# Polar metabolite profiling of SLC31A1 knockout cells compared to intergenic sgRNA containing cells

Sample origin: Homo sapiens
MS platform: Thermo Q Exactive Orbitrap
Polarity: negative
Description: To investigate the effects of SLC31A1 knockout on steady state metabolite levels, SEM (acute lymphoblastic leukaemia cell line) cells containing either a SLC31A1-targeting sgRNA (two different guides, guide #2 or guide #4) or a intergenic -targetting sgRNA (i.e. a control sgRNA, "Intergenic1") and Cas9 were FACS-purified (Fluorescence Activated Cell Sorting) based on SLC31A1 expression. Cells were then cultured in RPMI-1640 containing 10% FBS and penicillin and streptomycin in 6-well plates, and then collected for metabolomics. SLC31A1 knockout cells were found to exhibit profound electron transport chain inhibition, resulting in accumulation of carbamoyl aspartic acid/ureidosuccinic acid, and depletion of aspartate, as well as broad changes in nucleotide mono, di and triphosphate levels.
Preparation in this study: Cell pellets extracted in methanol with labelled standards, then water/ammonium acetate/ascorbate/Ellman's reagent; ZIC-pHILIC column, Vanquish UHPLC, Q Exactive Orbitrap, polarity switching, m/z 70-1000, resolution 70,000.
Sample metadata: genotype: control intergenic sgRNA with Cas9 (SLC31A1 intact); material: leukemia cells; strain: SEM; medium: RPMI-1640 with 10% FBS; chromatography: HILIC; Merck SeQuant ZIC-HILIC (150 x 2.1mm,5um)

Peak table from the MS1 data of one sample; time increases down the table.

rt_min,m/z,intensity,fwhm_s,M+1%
12.23,252.915,3.8e5,7,-
12.23,391.019,3.5e5,7,-
12.23,174.937,3.4e5,7,-
12.23,194.928,3.1e5,7,-
12.23,138.971,3.0e5,7,-
12.23,389.985,2.4e5,13,-
12.23,131.035,1.6e5,11,-
12.23,304.982,1.5e5,6,-
12.23,475.002,1.4e5,7,-
12.23,536.954,1.1e5,8,-
12.23,397.025,1.1e5,15,-
12.23,237.004,9.0e4,13,-
12.25,151.994,8.0e5,9,-
12.25,170.994,2.3e5,12,-
12.25,159.030,2.0e5,8,-
12.25,387.057,1.7e5,27,-
12.25,112.988,1.7e5,12,-
12.25,142.998,1.1e5,13,-
12.25,313.020,1.0e5,7,-
12.25,511.074,9.5e4,11,-
12.27,235.010,4.4e5,12,-
12.27,99.009,4.4e5,11,-
12.27,291.036,3.9e5,18,-
12.27,373.041,2.0e5,15,-
12.27,345.046,1.9e5,16,-
12.27,290.967,1.6e5,14,-
12.27,493.064,1.2e5,11,-
12.29,371.975,8.6e5,16,-
12.29,233.030,7.4e5,13,-
12.29,85.029,4.4e5,14,-
12.29,338.989,3.8e5,18,-
12.29,393.067,1.4e5,25,-
12.31,129.019,1.4e6,14,-
12.31,293.997,4.3e5,18,-
12.31,198.063,3.0e5,7,-
12.31,449.951,1.5e5,14,-
12.31,190.951,1.4e5,19,-
12.33,221.030,3.6e5,12,-
12.33,191.028,2.6e5,13,-
12.33,335.062,2.2e5,19,-
12.33,186.005,2.2e5,16,-
12.33,503.945,2.2e5,9,38
12.33,142.015,1.6e5,8,-
12.33,528.925,1.2e5,14,-
12.33,339.057,1.1e5,21,-
12.35,450.948,6.3e5,13,26
12.37,87.009,4.4e5,20,-
12.37,374.967,2.1e5,12,-
12.37,138.971,1.1e5,13,-
12.39,481.977,1.2e6,13,12
12.39,251.470,2.8e5,12,-
12.39,328.068,1.5e5,11,-
12.39,503.961,1.2e5,7,-
12.39,271.009,9.9e4,20,-
12.39,212.989,9.8e4,13,-
12.39,527.957,9.3e4,21,-
12.41,175.025,2.8e5,14,-
12.41,197.909,2.6e5,6,-
12.41,283.264,1.0e5,48,-
12.41,280.978,1.0e5,21,-
12.41,313.020,9.5e4,8,-
12.41,137.036,9.2e4,9,-
12.43,244.046,7.2e5,12,12
12.43,154.014,2.5e5,19,-
12.43,353.073,2.4e5,18,-
12.43,359.062,1.8e5,18,-
12.43,226.035,1.6e5,12,-
12.43,407.083,1.2e5,20,-
12.45,229.035,8.6e5,13,11
12.45,388.966,4.4e5,14,16
12.45,267.014,1.5e5,11,-
12.45,604.070,1.3e5,15,-
12.45,387.969,1.2e5,9,-
12.45,223.025,1.2e5,11,-
12.45,196.025,8.9e4,22,-
12.47,163.025,1.1e6,14,7
12.47,108.004,8.3e5,9,-
12.47,153.990,5.5e5,22,-
12.47,177.004,4.1e5,34,-
12.47,153.946,3.0e5,36,-
12.47,157.014,1.7e5,11,-
12.47,429.067,1.4e5,27,-
12.47,182.993,1.2e5,15,-
12.47,155.035,1.1e5,25,-
12.47,299.004,1.1e5,13,-
12.47,201.986,1.0e5,39,-
12.47,466.943,9.8e4,11,-
12.49,197.977,1.2e6,26,-
12.49,205.035,2.5e5,16,-
12.49,309.992,1.9e5,7,-
12.49,123.994,1.1e5,27,-
12.49,423.078,1.1e5,34,-
12.49,87.045,1.0e5,43,-
12.49,235.046,9.5e4,27,-
12.49,367.052,9.3e4,27,-
12.49,285.025,8.8e4,34,-
12.51,249.025,1.1e6,13,8
12.51,310.988,5.9e5,12,-
12.51,460.900,5.6e5,52,-
12.51,101.024,3.2e5,16,-
